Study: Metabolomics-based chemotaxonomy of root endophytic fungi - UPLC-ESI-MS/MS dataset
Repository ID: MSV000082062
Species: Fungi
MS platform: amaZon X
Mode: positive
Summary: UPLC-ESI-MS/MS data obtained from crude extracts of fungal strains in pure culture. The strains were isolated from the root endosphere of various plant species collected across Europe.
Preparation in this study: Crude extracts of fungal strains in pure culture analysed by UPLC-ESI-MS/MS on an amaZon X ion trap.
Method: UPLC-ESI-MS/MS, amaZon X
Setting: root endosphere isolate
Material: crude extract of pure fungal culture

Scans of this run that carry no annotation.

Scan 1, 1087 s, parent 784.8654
(413.193 0.906), (487.160 1.000), (488.210 0.385), (502.293 0.544), (504.345 0.694), (527.383 0.291), (537.053 0.374), (599.495 0.819), (601.492 0.376), (632.209 0.268), (646.089 0.278), (647.492 0.328), (692.991 0.526), (721.928 0.404), (723.590 0.306), (739.381 0.441), (747.683 0.438), (754.022 0.365), (763.486 0.423), (763.986 0.407), (764.272 0.719), (764.731 0.327), (765.399 0.516), (765.789 0.316), (768.415 0.405), (773.909 0.458), (774.411 0.476), (774.839 0.292)

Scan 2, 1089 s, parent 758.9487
(501.415 0.429), (502.395 0.440), (503.360 0.432), (552.272 0.402), (575.482 0.584), (613.335 0.434), (631.459 0.583), (664.344 0.780), (665.332 0.995), (695.897 0.391), (710.448 0.545), (711.396 0.565), (714.962 0.418), (716.311 0.509), (716.569 0.675), (722.131 0.851), (732.760 0.524), (736.273 0.461), (737.362 0.407), (738.174 0.394), (738.632 0.538), (739.222 0.518), (740.799 0.702), (741.702 0.457), (742.399 0.432), (747.846 0.511), (748.462 1.000), (755.496 0.399)

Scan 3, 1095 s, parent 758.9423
(492.185 0.388), (617.438 0.365), (664.315 0.804), (665.330 0.417), (688.310 0.345), (698.632 0.516), (709.898 0.434), (710.229 0.349), (710.453 0.490), (710.780 0.332), (711.366 0.371), (712.463 0.889), (713.188 0.347), (717.441 0.688), (726.959 0.357), (736.295 0.408), (738.476 0.545), (738.675 0.352), (739.227 0.607), (739.598 1.000), (739.939 0.334), (740.884 0.422), (741.863 0.469), (747.431 0.718), (747.845 0.428), (748.357 0.335), (748.761 0.343), (750.318 0.340)

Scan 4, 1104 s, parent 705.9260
(261.085 0.385), (290.304 0.530), (368.149 0.377), (559.613 0.420), (564.537 0.430), (587.451 0.625), (607.486 0.549), (611.841 0.422), (628.797 0.389), (646.635 0.432), (657.797 0.384), (658.682 0.502), (659.466 0.761), (666.145 0.641), (668.171 0.745), (671.241 0.420), (674.254 0.558), (674.813 1.000), (677.306 0.469), (678.989 0.485), (681.205 0.564), (681.412 0.456), (684.753 0.432), (685.502 0.453), (686.400 0.977), (687.522 0.618), (688.966 0.511), (694.735 0.563)

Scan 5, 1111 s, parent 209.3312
(107.053 0.143), (140.927 0.211), (159.049 0.280), (162.990 0.251), (167.080 0.174), (177.037 0.399), (183.963 0.120), (185.058 0.123), (189.923 0.528), (191.104 1.000), (207.181 0.122)

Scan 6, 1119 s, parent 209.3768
(158.941 0.351), (163.093 0.417), (164.990 0.273), (166.928 0.263), (177.000 0.260), (187.928 0.363), (189.210 0.274), (189.917 0.379), (191.027 1.000), (192.991 0.701), (195.991 0.243), (206.910 0.622)

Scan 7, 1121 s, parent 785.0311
(413.359 0.371), (429.178 0.326), (552.734 0.503), (577.088 0.399), (593.951 0.535), (594.886 0.376), (599.439 0.782), (638.885 0.390), (683.540 0.621), (685.417 0.903), (685.851 0.390), (686.438 0.328), (689.336 0.460), (695.712 0.446), (711.310 1.000), (713.836 0.460), (715.104 0.338), (720.522 0.454), (723.149 0.388), (725.611 0.366), (736.473 0.392), (736.890 0.377), (738.816 0.753), (739.419 0.484), (751.495 0.346), (759.021 0.612), (760.035 0.422), (766.484 0.377)

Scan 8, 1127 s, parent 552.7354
(359.890 0.121), (361.899 1.000), (362.900 0.197), (455.232 0.097), (489.522 0.074), (490.395 0.057), (490.806 0.122), (491.144 0.128), (491.758 0.190), (492.116 0.154), (492.359 0.074), (492.782 0.115), (493.162 0.108), (493.474 0.113), (494.576 0.092), (495.313 0.085), (496.123 0.067), (510.272 0.071), (510.972 0.060), (522.256 0.074), (522.643 0.082), (523.112 0.149), (523.583 0.163), (523.908 0.129), (528.312 0.132), (529.730 0.068), (531.904 0.061), (543.403 0.057)

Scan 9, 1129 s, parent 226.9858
(123.081 0.027), (155.991 0.032), (165.112 0.035), (165.959 0.028), (169.022 0.022), (183.026 1.000), (185.043 0.035), (186.856 0.059), (200.897 0.035), (201.895 0.104), (206.888 0.063), (208.946 0.060)

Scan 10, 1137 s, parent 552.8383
(359.940 0.080), (361.878 1.000), (362.901 0.106), (455.191 0.069), (473.448 0.060), (477.146 0.052), (489.705 0.058), (490.271 0.055), (490.550 0.055), (490.853 0.086), (491.161 0.126), (491.530 0.075), (491.897 0.139), (492.462 0.229), (493.142 0.072), (493.798 0.102), (494.241 0.111), (495.367 0.093), (496.287 0.053), (507.956 0.053), (521.028 0.051), (522.546 0.054), (523.011 0.103), (523.434 0.080), (523.625 0.072), (523.867 0.072), (525.725 0.052), (530.781 0.052)

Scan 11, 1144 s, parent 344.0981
(140.039 0.099), (147.146 0.148), (209.991 0.105), (210.939 0.137), (240.210 0.075), (244.912 1.000), (246.272 0.105), (257.084 0.099), (276.929 0.073), (297.741 0.086), (299.855 0.291), (314.210 0.089), (316.336 0.128), (317.053 0.076), (319.954 0.156), (320.398 0.119), (321.783 0.075), (322.010 0.368), (323.743 0.122), (324.997 0.078), (325.662 0.106), (325.916 0.866), (326.314 0.113), (327.092 0.128), (327.987 0.317), (328.896 0.082), (340.772 0.129)

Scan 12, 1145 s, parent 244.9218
(107.026 0.064), (120.159 0.640), (134.959 0.098), (165.048 0.137), (170.889 0.030), (171.926 0.028), (172.946 0.354), (184.052 0.043), (186.240 0.044), (190.115 0.100), (197.091 0.108), (199.084 0.108), (201.178 0.057), (203.834 0.040), (215.050 0.137), (217.091 1.000), (220.017 0.172), (221.932 0.053), (224.990 0.027), (226.897 0.048), (228.053 0.087), (233.990 0.052), (242.151 0.102)

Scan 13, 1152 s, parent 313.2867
(103.050 0.238), (109.104 1.000), (111.084 0.201), (113.109 0.152), (116.084 0.212), (123.084 0.439), (125.133 0.183), (135.085 0.342), (157.054 0.144), (165.053 0.289), (219.215 0.383), (237.148 0.162), (239.066 0.245), (247.053 0.279), (254.023 0.222), (257.073 0.592), (265.210 0.135), (270.229 0.511), (271.263 0.140), (275.334 0.131), (283.741 0.158), (284.806 0.172), (295.121 0.325), (296.274 0.188), (308.710 0.194)

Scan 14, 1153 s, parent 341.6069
(111.093 0.569), (123.135 0.471), (131.147 0.257), (137.055 0.322), (149.116 0.354), (163.147 0.305), (164.021 0.320), (165.084 0.287), (177.153 0.257), (181.108 0.311), (232.115 0.417), (249.243 0.735), (255.051 0.359), (265.267 0.239), (268.178 0.293), (268.959 0.323), (314.070 0.595), (318.026 0.234), (318.777 0.239), (319.118 0.361), (320.777 0.352), (323.215 0.349), (323.897 1.000), (326.003 0.264), (326.929 0.343), (327.959 0.324), (330.680 0.252), (330.994 0.355)

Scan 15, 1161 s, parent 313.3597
(103.126 0.128), (107.115 0.096), (110.975 0.088), (123.165 0.556), (125.084 0.116), (137.107 0.140), (165.075 0.221), (208.914 0.139), (211.178 0.101), (219.211 0.125), (237.093 0.287), (243.147 0.130), (248.084 0.107), (257.294 1.000), (269.116 0.128), (283.823 0.287), (293.044 0.101), (294.203 0.152), (294.928 0.139), (296.911 0.109), (308.772 0.146), (310.352 0.137), (311.691 0.111)

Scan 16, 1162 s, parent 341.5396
(108.934 0.199), (123.059 0.246), (125.115 0.280), (135.095 0.258), (141.084 0.219), (191.093 0.226), (192.778 0.304), (202.053 0.211), (235.053 0.402), (254.928 0.234), (267.232 0.995), (267.835 0.763), (268.247 0.306), (281.327 0.340), (283.024 0.334), (285.218 0.446), (286.333 0.417), (296.053 0.222), (297.147 0.205), (305.241 0.367), (307.678 0.217), (314.990 0.201), (318.794 0.546), (322.217 1.000), (323.830 0.284), (325.334 0.203), (326.000 0.201), (328.128 0.342)
